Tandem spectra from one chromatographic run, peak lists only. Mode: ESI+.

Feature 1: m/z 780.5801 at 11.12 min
> 96.089 5
> 109.098 7
> 124.999 8
> 146.982 8
> 180.140 4
> 184.072 100
> 185.076 6
> 185.128 4
> 186.079 6
> 294.312 6
> 307.291 4
> 307.322 6
> 315.266 5
> 341.303 6
> 389.304 38
> 390.305 8
> 391.299 5
> 392.288 10
> 393.296 7
> 413.265 4
> 518.492 4
> 520.515 7
> 577.512 6
> 597.476 4
> 599.507 4
> 639.509 5
> 639.564 6
> 777.575 5

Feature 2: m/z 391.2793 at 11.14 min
> 105.078 8
> 115.966 9
> 121.031 8
> 135.922 7
> 139.003 8
> 147.117 8
> 149.023 100
> 150.023 19
> 150.051 9
> 150.887 8
> 151.029 6
> 167.032 10
> 170.999 6
> 172.993 8
> 179.072 11
> 181.013 8
> 184.072 8
> 194.097 9
> 202.166 8
> 207.168 9
> 207.984 8
> 208.070 8
> 233.897 7
> 239.127 8
> 264.266 13
> 305.863 9
> 337.260 8
> 389.241 9

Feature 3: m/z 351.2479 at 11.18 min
> 85.001 5
> 109.095 6
> 124.083 5
> 124.997 13
> 126.002 6
> 148.093 9
> 166.061 6
> 184.073 100
> 185.077 14
> 187.023 7
> 198.220 6
> 199.027 6
> 201.096 6
> 211.042 6
> 230.146 7
> 249.934 5
> 254.137 5
> 256.262 8
> 264.269 38
> 264.308 7
> 265.266 19
> 270.993 8
> 284.291 5
> 303.161 5
> 304.252 7
> 305.273 6
> 306.166 7
> 349.182 7

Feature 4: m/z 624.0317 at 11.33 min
> 331.952 2
> 393.969 3
> 455.988 3
> 475.992 4
> 477.987 5
> 540.005 12
> 558.015 5
> 622.029 100
> 624.030 3

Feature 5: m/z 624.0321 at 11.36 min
> 393.969 4
> 413.976 2
> 415.971 3
> 455.986 4
> 475.992 3
> 477.988 6
> 540.004 13
> 558.014 6
> 622.029 100
> 624.033 3

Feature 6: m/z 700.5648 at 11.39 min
> 149.131 3
> 184.071 60
> 252.268 14
> 253.270 4
> 256.260 3
> 264.265 100
> 265.269 23
> 266.274 4
> 282.276 16
> 283.279 6
> 294.310 3
> 313.270 10
> 392.293 3
> 444.325 3
> 491.486 3
> 502.494 6
> 503.492 4
> 520.505 10
> 521.503 3
> 682.551 7
> 683.555 3
> 684.554 2

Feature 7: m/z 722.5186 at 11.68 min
> 105.070 4
> 119.087 4
> 121.103 4
> 129.059 3
> 135.118 4
> 140.069 4
> 145.103 12
> 149.136 4
> 161.138 4
> 179.111 3
> 184.075 100
> 185.079 20
> 187.151 4
> 201.167 4
> 217.156 3
> 266.287 5
> 279.270 5
> 328.264 4
> 359.262 23
> 360.262 6
> 361.262 4
> 364.263 8
> 365.272 4
> 433.325 3
> 581.498 8
> 582.501 3
> 583.513 8
> 720.595 6

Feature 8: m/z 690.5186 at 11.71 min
> 97.066 7
> 123.141 7
> 149.136 7
> 184.080 11
> 189.121 8
> 194.204 7
> 204.120 7
> 237.229 12
> 238.229 8
> 239.239 16
> 248.246 8
> 250.251 7
> 252.991 7
> 265.267 11
> 282.279 9
> 285.233 7
> 336.882 7
> 413.328 7
> 549.500 100
> 550.500 50
> 551.510 15
> 551.590 10
> 553.478 7
> 575.504 7
> 607.113 8
> 677.349 7
> 687.037 10
> 688.403 7

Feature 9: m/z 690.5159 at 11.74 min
> 107.084 7
> 109.105 8
> 121.106 7
> 126.060 12
> 135.133 8
> 144.070 10
> 167.073 7
> 184.073 19
> 211.209 11
> 228.154 7
> 238.234 7
> 239.236 10
> 241.099 7
> 265.252 11
> 282.275 7
> 305.195 8
> 311.261 10
> 314.294 8
> 386.111 9
> 530.797 8
> 549.497 100
> 549.583 7
> 550.498 46
> 551.498 14
> 577.486 7
> 622.045 7
> 624.045 7
> 668.502 7

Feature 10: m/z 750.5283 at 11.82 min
> 95.084 5
> 105.067 4
> 107.082 5
> 131.084 4
> 133.099 8
> 135.115 6
> 145.098 5
> 147.115 5
> 149.131 5
> 159.114 7
> 164.008 6
> 184.071 100
> 185.074 20
> 186.078 6
> 203.175 5
> 292.298 7
> 307.311 4
> 359.254 46
> 360.259 19
> 361.269 17
> 362.272 8
> 388.259 5
> 390.268 12
> 391.273 4
> 464.309 4
> 606.552 6
> 609.514 4
> 747.595 4

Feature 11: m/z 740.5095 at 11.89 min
> 95.083 3
> 105.068 2
> 109.098 4
> 119.083 6
> 121.099 2
> 123.114 3
> 131.083 4
> 133.100 4
> 135.115 2
> 137.129 3
> 147.113 4
> 161.130 2
> 164.004 4
> 171.113 4
> 175.147 3
> 184.070 17
> 203.175 11
> 239.232 11
> 269.221 4
> 282.275 2
> 313.268 59
> 314.272 10
> 330.273 11
> 361.266 6
> 367.279 4
> 599.494 100
> 600.495 46
> 601.499 9

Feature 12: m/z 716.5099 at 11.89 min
> 95.083 4
> 109.100 4
> 121.098 3
> 123.114 3
> 137.127 3
> 147.115 2
> 151.146 2
> 161.130 3
> 184.070 9
> 237.221 3
> 239.233 9
> 240.241 2
> 263.233 6
> 306.275 7
> 313.269 4
> 337.265 4
> 454.288 2
> 575.493 100
> 576.495 38
> 576.568 2
> 577.500 12

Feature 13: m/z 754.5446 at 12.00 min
> 97.102 4
> 121.105 4
> 135.082 4
> 146.984 50
> 164.006 4
> 184.075 100
> 185.082 6
> 186.078 6
> 239.242 5
> 294.288 4
> 363.294 5
> 381.016 4
> 386.281 5
> 388.281 6
> 549.496 21
> 550.494 6
> 551.502 5
> 571.476 26
> 572.481 14
> 610.535 4
> 613.549 4
> 694.514 4
> 695.468 21
> 696.475 11
> 709.520 6
> 751.509 4
> 752.544 6
> 754.544 17

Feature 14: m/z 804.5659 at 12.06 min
> 119.088 2
> 125.000 3
> 133.104 2
> 146.984 60
> 147.990 3
> 164.993 2
> 184.077 50
> 185.080 4
> 203.185 4
> 313.278 12
> 339.293 2
> 441.247 3
> 478.345 2
> 489.247 5
> 490.252 2
> 599.514 19
> 600.516 6
> 621.496 100
> 622.500 36
> 623.501 11
> 745.492 62
> 746.494 31
> 746.602 2
> 747.501 8
> 804.566 64

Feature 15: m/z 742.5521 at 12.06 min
> 95.088 3
> 109.103 4
> 121.104 4
> 123.119 3
> 135.120 5
> 149.133 2
> 184.077 18
> 263.242 6
> 264.245 2
> 265.256 9
> 306.285 5
> 307.286 2
> 308.301 3
> 337.280 6
> 338.282 2
> 339.294 4
> 599.509 3
> 601.530 100
> 602.534 44
> 603.536 11

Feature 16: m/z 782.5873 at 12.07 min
> 125.003 4
> 184.079 100
> 185.081 11
> 782.585 10

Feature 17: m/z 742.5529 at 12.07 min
> 95.087 3
> 109.103 3
> 123.118 2
> 135.120 4
> 137.135 2
> 149.136 3
> 184.076 14
> 245.230 3
> 263.242 7
> 265.256 6
> 266.259 2
> 306.284 6
> 308.299 3
> 337.282 4
> 339.296 3
> 601.531 100
> 602.534 39
> 603.536 12

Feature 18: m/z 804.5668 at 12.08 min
> 131.088 3
> 133.104 2
> 146.985 61
> 184.076 37
> 185.078 3
> 203.185 4
> 313.279 13
> 314.283 2
> 441.247 3
> 478.339 3
> 489.245 9
> 599.516 20
> 600.516 8
> 601.519 3
> 621.497 100
> 621.611 2
> 622.501 54
> 623.504 11
> 624.506 3
> 745.493 54
> 746.493 31
> 747.499 7
> 748.500 2
> 804.567 71

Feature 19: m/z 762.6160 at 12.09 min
> 121.103 3
> 149.138 2
> 164.011 8
> 184.077 100
> 185.080 12
> 186.080 3
> 203.184 3
> 265.258 4
> 330.284 3
> 339.297 14
> 601.524 2
> 623.510 3
> 625.530 34
> 626.533 3
> 721.493 2
> 759.586 5
> 760.590 3
> 762.620 2

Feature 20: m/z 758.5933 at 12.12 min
> 125.003 7
> 184.081 100
> 185.082 19
> 186.083 3
> 758.591 18

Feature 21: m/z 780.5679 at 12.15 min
> 125.002 2
> 146.985 45
> 184.078 100
> 185.080 4
> 465.249 3
> 575.515 12
> 576.517 4
> 597.497 24
> 598.500 10
> 721.492 19
> 722.496 8
> 723.497 2
> 780.567 26

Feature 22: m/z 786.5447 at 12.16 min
> 125.002 2
> 146.985 4
> 184.078 100
> 185.081 13
> 186.082 3
> 478.338 9
> 479.341 3
> 496.244 3
> 502.339 14
> 503.343 4
> 575.515 5
> 576.521 2
> 783.584 4
> 784.589 4

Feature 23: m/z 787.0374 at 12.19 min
> 146.983 3
> 184.075 100
> 185.078 10
> 186.080 4
> 478.332 11
> 479.333 4
> 496.236 3
> 502.332 19
> 503.336 4
> 575.508 4
> 576.512 2
> 605.553 2
> 783.571 2
> 784.588 3

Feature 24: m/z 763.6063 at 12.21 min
> 125.002 3
> 184.075 100
> 185.078 24
> 186.079 12
> 760.581 8
> 761.584 2

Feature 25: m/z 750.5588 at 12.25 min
> 107.087 6
> 119.090 6
> 121.103 8
> 131.088 6
> 146.106 5
> 155.013 6
> 157.103 5
> 184.077 49
> 187.151 6
> 199.153 5
> 203.184 13
> 266.291 14
> 267.296 5
> 279.273 17
> 356.300 5
> 361.283 53
> 362.284 16
> 364.268 20
> 365.275 5
> 387.298 100
> 388.301 37
> 389.303 7
> 390.281 9
> 609.537 8
> 610.542 5
> 611.548 8
> 612.553 5
> 613.534 11

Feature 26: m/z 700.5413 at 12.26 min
> 95.086 4
> 97.101 3
> 119.088 4
> 123.118 4
> 133.105 4
> 135.119 4
> 137.135 4
> 149.133 6
> 155.011 4
> 177.166 3
> 261.266 6
> 263.246 10
> 264.243 4
> 266.289 8
> 267.294 5
> 279.274 6
> 280.279 5
> 306.285 3
> 311.263 9
> 313.278 8
> 337.281 100
> 338.283 32
> 339.288 5
> 364.268 17
> 365.274 5
> 420.296 3
> 559.515 6
> 561.536 3

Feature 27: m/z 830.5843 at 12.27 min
> 46.049 5
> 123.085 7
> 133.106 10
> 135.083 5
> 146.985 57
> 147.990 5
> 184.077 49
> 203.185 6
> 283.042 6
> 293.235 5
> 301.034 6
> 339.296 7
> 393.318 5
> 406.030 6
> 502.345 7
> 504.351 5
> 525.051 5
> 526.335 6
> 625.532 33
> 626.528 14
> 647.513 100
> 648.517 56
> 649.525 25
> 677.298 5
> 771.512 51
> 772.510 44
> 773.513 10
> 830.585 78

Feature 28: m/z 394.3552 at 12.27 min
> 57.963 1
> 111.885 1
> 112.983 1
> 120.087 1
> 123.119 1
> 134.099 17
> 134.135 1
> 135.105 1
> 157.015 1
> 163.118 1
> 206.122 1
> 234.112 1
> 247.011 1
> 255.022 1
> 259.300 1
> 279.037 1
> 281.223 1
> 282.234 1
> 283.242 1
> 319.181 1
> 320.750 1
> 322.257 2
> 323.264 5
> 324.268 1
> 371.257 1
> 387.013 1
> 392.211 1
> 394.355 100

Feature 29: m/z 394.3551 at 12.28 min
> 106.066 1
> 133.089 1
> 134.099 13
> 135.102 3
> 148.116 1
> 159.000 1
> 269.105 1
> 322.259 2
> 323.267 4
> 324.275 1
> 394.355 100

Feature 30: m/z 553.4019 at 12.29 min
> 118.091 3
> 133.102 3
> 137.133 3
> 170.096 3
> 175.016 2
> 207.179 2
> 216.871 2
> 220.779 2
> 263.205 5
> 264.276 5
> 265.268 2
> 270.294 2
> 282.283 3
> 300.292 4
> 312.178 5
> 313.148 3
> 313.187 100
> 314.123 2
> 314.191 16
> 315.192 8
> 316.188 4
> 331.211 2
> 363.124 2
> 550.023 2
> 550.636 11
> 550.703 4
> 551.640 11
> 553.402 44

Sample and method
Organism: Homo sapiens
Mass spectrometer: maXis
Material: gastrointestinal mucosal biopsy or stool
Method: organic extract, maXis
Data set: Human dataset
